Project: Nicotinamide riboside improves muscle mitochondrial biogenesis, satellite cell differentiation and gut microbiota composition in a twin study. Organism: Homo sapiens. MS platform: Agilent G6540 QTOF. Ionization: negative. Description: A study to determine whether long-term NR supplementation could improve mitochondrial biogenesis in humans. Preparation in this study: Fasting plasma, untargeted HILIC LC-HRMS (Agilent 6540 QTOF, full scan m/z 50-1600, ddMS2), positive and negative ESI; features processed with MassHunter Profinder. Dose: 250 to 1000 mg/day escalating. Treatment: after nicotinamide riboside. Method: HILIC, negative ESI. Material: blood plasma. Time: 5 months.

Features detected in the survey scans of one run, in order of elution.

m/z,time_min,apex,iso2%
360.994,2.75,8.7e2,-
414.994,2.75,8.3e2,-
367.001,2.75,8.2e2,-
296.998,2.76,1.1e3,-
248.960,2.76,1.0e3,-
733.002,2.76,1.0e3,-
485.002,2.76,8.7e2,-
570.993,2.76,8.6e2,-
262.991,2.76,8.6e2,-
833.008,2.76,8.4e2,-
439.001,2.76,8.1e2,-
649.000,2.77,1.1e3,-
448.996,2.77,9.4e2,-
524.996,2.77,8.7e2,-
494.996,2.77,8.5e2,-
753.003,2.77,8.4e2,-
719.003,2.77,8.3e2,-
490.995,2.78,1.2e3,-
392.989,2.78,1.2e3,-
422.996,2.78,1.2e3,-
546.997,2.78,1.1e3,-
486.993,2.78,1.1e3,-
544.993,2.78,1.1e3,-
631.008,2.78,9.5e2,-
560.992,2.78,9.5e2,-
537.001,2.78,9.1e2,-
663.000,2.78,8.5e2,-
320.998,2.78,8.5e2,-
681.002,2.79,1.1e3,-
572.997,2.79,1.0e3,-
576.995,2.79,1.0e3,-
656.999,2.79,9.4e2,-
386.990,2.79,9.0e2,-
676.999,2.79,8.9e2,-
665.001,2.79,8.4e2,-
314.990,2.80,1.1e3,-
482.998,2.80,1.0e3,-
248.962,2.80,1.0e3,-
687.014,2.80,8.8e2,-
674.997,2.80,8.2e2,-
502.998,2.81,1.2e3,-
542.997,2.81,9.0e2,-
312.992,2.81,9.0e2,-
304.989,2.81,8.9e2,-
348.989,2.81,8.8e2,-
384.994,2.81,8.5e2,-
624.993,2.81,8.1e2,-
344.987,2.82,1.1e3,-
552.999,2.82,8.5e2,-
464.997,2.83,1.1e3,-
370.995,2.83,1.1e3,-
434.993,2.83,8.8e2,-
677.008,2.83,8.7e2,-
366.997,2.83,8.4e2,-
508.988,2.84,9.5e2,-
424.993,2.84,9.0e2,-
730.998,2.84,8.9e2,-
379.000,2.84,8.8e2,-
691.000,2.84,8.7e2,-
288.995,2.84,8.5e2,-
429.001,2.84,8.2e2,-
720.993,2.84,8.2e2,-
396.990,2.85,1.1e3,-
340.995,2.85,1.1e3,-
438.999,2.85,1.0e3,-
488.990,2.85,9.9e2,-
579.003,2.85,8.7e2,-
306.993,2.85,8.3e2,-
549.001,2.86,9.7e2,-
612.999,2.86,9.4e2,-
771.000,2.86,8.4e2,-
625.002,2.86,8.4e2,-
280.985,2.86,8.1e2,-
334.994,2.87,1.2e3,-
394.989,2.87,1.1e3,-
400.995,2.87,1.1e3,-
412.994,2.87,9.3e2,-
530.990,2.87,9.0e2,-
258.999,2.87,8.9e2,-
460.997,2.87,8.9e2,-
659.004,2.87,8.8e2,-
492.998,2.87,8.6e2,-
616.998,2.87,8.4e2,-
450.993,2.88,1.1e3,-
512.997,2.88,1.1e3,-
371.000,2.88,1.0e3,-
716.998,2.88,8.6e2,-
316.988,2.88,8.5e2,-
809.000,2.88,8.1e2,-
532.995,2.89,1.1e3,-
496.998,2.89,8.5e2,-
332.993,2.89,8.3e2,-
522.997,2.90,1.2e3,-
458.990,2.90,9.8e2,-
556.997,2.90,8.9e2,-
405.002,2.90,8.7e2,-
645.002,2.90,8.3e2,-
600.999,2.91,1.1e3,-
580.998,2.91,1.1e3,-
534.999,2.91,1.0e3,-
730.999,2.91,9.3e2,-
346.997,2.91,8.7e2,-
629.003,2.91,8.5e2,-
366.990,2.91,8.4e2,-
326.993,2.92,1.2e3,-
540.993,2.92,1.0e3,-
435.001,2.92,8.8e2,-
447.002,2.92,8.6e2,-
777.003,2.92,8.5e2,-
607.000,2.93,1.1e3,-
432.997,2.93,1.0e3,-
332.998,2.93,9.8e2,-
592.997,2.93,9.5e2,-
479.000,2.93,9.3e2,-
699.004,2.93,9.0e2,-
262.993,2.93,9.0e2,-
462.997,2.93,8.4e2,-
398.992,2.94,1.1e3,-
250.994,2.94,8.3e2,-
474.994,2.95,1.0e3,-
773.001,2.95,1.0e3,-
468.995,2.96,1.2e3,-
476.993,2.96,9.9e2,-
538.991,2.96,8.9e2,-
306.996,2.97,1.1e3,-
769.005,2.97,1.1e3,-
341.002,2.97,1.0e3,-
296.996,2.97,1.0e3,-
584.993,2.97,9.8e2,-
336.990,2.97,9.6e2,-
384.992,2.97,9.3e2,-
853.005,2.97,9.3e2,-
603.000,2.97,9.2e2,-
661.004,2.97,8.3e2,-
652.995,2.98,1.1e3,-
259.001,2.98,1.1e3,-
244.991,2.98,1.1e3,-
504.997,2.98,9.3e2,-
587.001,2.98,9.2e2,-
526.994,2.98,8.9e2,-
759.004,2.98,8.4e2,-
451.001,2.99,1.1e3,-
566.992,2.99,1.0e3,-
180.974,2.99,8.7e2,-
538.997,2.99,8.3e2,-
619.000,3.00,1.1e3,-
362.990,3.00,1.0e3,-
536.997,3.00,9.9e2,-
548.996,3.00,9.2e2,-
748.998,3.00,9.1e2,-
628.997,3.00,8.7e2,-
348.996,3.01,9.7e2,-
744.999,3.01,9.3e2,-
462.992,3.01,9.1e2,-
656.997,3.01,8.7e2,-
386.989,3.01,8.5e2,-
803.000,3.01,8.4e2,-
286.983,3.01,8.4e2,-
342.991,3.01,8.2e2,-
519.002,3.02,1.1e3,-
470.995,3.02,1.1e3,-
402.997,3.02,1.0e3,-
422.999,3.02,1.0e3,-
622.999,3.02,9.9e2,-
552.994,3.02,8.4e2,-
236.980,3.03,1.1e3,-
749.007,3.03,8.9e2,-
334.992,3.03,8.7e2,-
403.002,3.03,8.6e2,-
495.002,3.03,8.5e2,-
426.996,3.03,8.5e2,-
697.008,3.03,8.3e2,-
685.006,3.03,8.3e2,-
388.995,3.04,9.7e2,-
372.992,3.06,1.1e3,-
380.993,3.06,8.7e2,-
670.996,3.06,8.6e2,-
689.004,3.06,8.5e2,-
442.990,3.06,8.2e2,-
518.992,3.07,1.2e3,-
554.999,3.07,1.1e3,-
530.998,3.07,1.1e3,-
417.000,3.07,1.1e3,-
599.001,3.07,1.1e3,-
588.993,3.07,9.3e2,-
460.992,3.07,9.1e2,-
360.987,3.07,8.5e2,-
486.994,3.07,8.5e2,-
448.996,3.07,8.3e2,-
951.011,3.07,8.2e2,-
338.994,3.08,1.2e3,-
400.992,3.08,1.1e3,-
466.995,3.08,1.0e3,-
294.988,3.08,1.0e3,-
456.992,3.08,9.9e2,-
567.000,3.08,9.9e2,-
454.996,3.08,9.8e2,-
614.997,3.08,9.2e2,-
266.990,3.08,8.8e2,-
392.992,3.08,8.6e2,-
725.003,3.08,8.4e2,-
318.988,3.09,1.2e3,-
444.993,3.09,1.0e3,-
508.993,3.09,9.6e2,-
680.998,3.09,9.5e2,-
743.005,3.09,9.4e2,-
651.001,3.09,9.4e2,-
252.989,3.09,9.3e2,-
446.994,3.09,9.0e2,-
348.995,3.09,8.4e2,-
368.990,3.10,1.2e3,-
314.992,3.10,1.1e3,-
634.997,3.10,1.1e3,-
564.994,3.10,1.0e3,-
406.994,3.10,9.4e2,-
630.994,3.10,8.5e2,-
761.016,3.10,8.2e2,-
324.992,3.11,1.3e3,-
528.998,3.11,1.2e3,-
248.960,3.11,1.0e3,-
604.998,3.11,9.5e2,-
594.999,3.11,9.4e2,-
382.994,3.11,8.4e2,-
420.992,3.11,8.2e2,-
558.997,3.12,1.2e3,-
356.992,3.12,1.1e3,-
628.997,3.12,1.1e3,-
420.998,3.12,9.6e2,-
398.993,3.12,8.7e2,-
723.002,3.12,8.2e2,-
526.995,3.12,8.1e2,-
320.998,3.13,9.7e2,-
226.996,3.13,9.2e2,-
470.992,3.13,8.6e2,-
639.005,3.14,8.4e2,-
196.947,3.17,1.1e3,-
1136.493,3.18,1.2e3,-
1306.417,3.18,1.2e3,-
382.843,3.18,1.0e3,-
1011.552,3.18,8.4e2,-
634.723,3.19,1.1e3,-
394.992,3.19,9.6e2,-
927.588,3.19,8.9e2,-
1138.491,3.20,1.2e3,48
1220.459,3.20,1.0e3,-
1390.377,3.21,1.2e3,-
1474.337,3.21,8.1e2,-
466.804,3.22,8.8e2,-
276.995,3.26,1.1e3,-
120.928,3.26,8.9e2,-
306.996,3.27,9.5e2,-
488.991,3.27,9.4e2,-
600.991,3.27,9.4e2,-
589.003,3.27,9.2e2,-
486.996,3.27,8.1e2,-
514.992,3.27,8.1e2,-
400.992,3.27,8.0e2,-
706.352,3.28,9.9e2,-
1008.073,3.28,9.8e2,-
1000.086,3.28,9.7e2,-
482.559,3.28,9.4e2,-
704.357,3.28,8.7e2,-
420.998,3.28,8.4e2,-
780.283,3.28,8.4e2,-
394.989,3.28,8.3e2,-
598.989,3.28,8.2e2,-
527.001,3.28,8.2e2,-
554.491,3.29,9.1e2,-
256.767,3.30,1.1e3,-
558.488,3.30,9.7e2,-
112.897,3.31,1.1e3,-
480.561,3.33,9.0e2,-
316.999,3.35,8.9e2,-
394.995,3.36,1.1e3,-
708.351,3.36,9.9e2,-
590.999,3.36,9.7e2,-
518.995,3.37,1.1e3,-
622.999,3.37,1.1e3,-
530.999,3.37,1.0e3,-
344.989,3.37,9.8e2,-
446.998,3.37,9.8e2,-
775.008,3.37,9.0e2,-
691.001,3.37,8.7e2,-
210.931,3.37,8.4e2,-
664.997,3.38,1.2e3,-
449.003,3.38,1.2e3,-
318.989,3.38,1.2e3,-
513.000,3.38,1.1e3,-
636.999,3.38,1.1e3,-
544.996,3.38,1.1e3,-
558.998,3.38,1.1e3,-
460.997,3.38,1.1e3,-
378.995,3.38,1.0e3,-
669.000,3.38,1.0e3,-
470.995,3.38,9.9e2,-
667.000,3.38,9.3e2,-
242.989,3.38,8.8e2,-
230.988,3.38,8.8e2,-
797.000,3.38,8.5e2,-
259.001,3.38,8.4e2,-
192.992,3.38,8.3e2,-
330.699,3.38,8.1e2,-
660.993,3.38,8.1e2,-
521.000,3.39,1.1e3,-
609.002,3.39,1.1e3,-
476.997,3.39,1.1e3,-
444.995,3.39,1.1e3,-
508.994,3.39,1.1e3,-
404.995,3.39,1.1e3,-
362.995,3.39,1.0e3,-
366.999,3.39,1.0e3,-
724.997,3.39,1.0e3,-
745.003,3.39,1.0e3,-
252.993,3.39,1.0e3,-
424.989,3.39,1.0e3,-
480.997,3.39,9.9e2,-
554.494,3.39,9.4e2,-
694.996,3.39,9.4e2,-
697.008,3.39,9.3e2,-
719.013,3.39,8.9e2,-
895.001,3.39,8.9e2,-
769.000,3.39,8.7e2,-
518.989,3.39,8.6e2,-
679.012,3.39,8.5e2,-
777.001,3.39,8.4e2,-
330.993,3.39,8.4e2,-
484.557,3.39,8.3e2,-
260.762,3.39,8.2e2,-
465.000,3.40,1.2e3,-
476.989,3.40,1.1e3,-
430.997,3.40,1.1e3,-
617.000,3.40,1.1e3,-
516.998,3.40,1.1e3,-
594.997,3.40,1.0e3,-
631.003,3.40,1.0e3,-
398.999,3.40,1.0e3,-
474.990,3.40,1.0e3,-
304.991,3.40,1.0e3,-
428.999,3.40,1.0e3,-
338.997,3.40,9.8e2,-
570.992,3.40,9.8e2,-
577.001,3.40,9.7e2,-
729.009,3.40,8.7e2,-
220.988,3.40,8.7e2,-
813.003,3.40,8.3e2,-
410.992,3.40,8.2e2,-
538.997,3.41,1.3e3,-
569.002,3.41,1.3e3,-
556.492,3.41,1.2e3,-
581.003,3.41,1.2e3,-
416.999,3.41,1.2e3,-
534.999,3.41,1.1e3,-
598.998,3.41,1.1e3,-
334.694,3.41,1.1e3,-
492.997,3.41,1.1e3,-
488.997,3.41,1.1e3,-
669.006,3.41,1.1e3,-
336.994,3.41,1.0e3,-
619.000,3.41,1.0e3,-
496.996,3.41,9.3e2,-
643.003,3.41,9.0e2,-
683.006,3.41,9.0e2,-
250.996,3.41,8.7e2,-
773.003,3.41,8.5e2,-
592.998,3.41,8.5e2,-
897.002,3.41,8.2e2,-
522.997,3.42,1.3e3,-
312.992,3.42,1.3e3,-
484.996,3.42,1.2e3,-
402.993,3.42,1.2e3,-
553.001,3.42,1.1e3,-
563.000,3.42,1.1e3,-
654.998,3.42,1.1e3,-
456.998,3.42,1.0e3,-
587.010,3.42,1.0e3,-
483.002,3.42,9.9e2,-
162.839,3.42,9.5e2,-
801.006,3.42,9.5e2,-
717.002,3.42,9.4e2,-
633.005,3.42,9.1e2,-
412.997,3.42,9.0e2,-
426.999,3.42,8.9e2,-
447.006,3.42,8.8e2,-
767.005,3.42,8.1e2,-
620.999,3.43,1.2e3,-
468.993,3.43,1.1e3,-
515.002,3.43,1.1e3,-
601.002,3.43,9.7e2,-
707.000,3.43,9.6e2,-
640.997,3.43,8.7e2,-
811.002,3.43,8.6e2,-
905.010,3.43,8.3e2,-
750.993,3.43,8.3e2,-
673.008,3.43,8.2e2,-
628.999,3.44,1.1e3,-
709.003,3.44,9.2e2,-
869.010,3.44,9.0e2,-
272.996,3.44,8.8e2,-
791.005,3.44,8.6e2,-
705.002,3.44,8.2e2,-
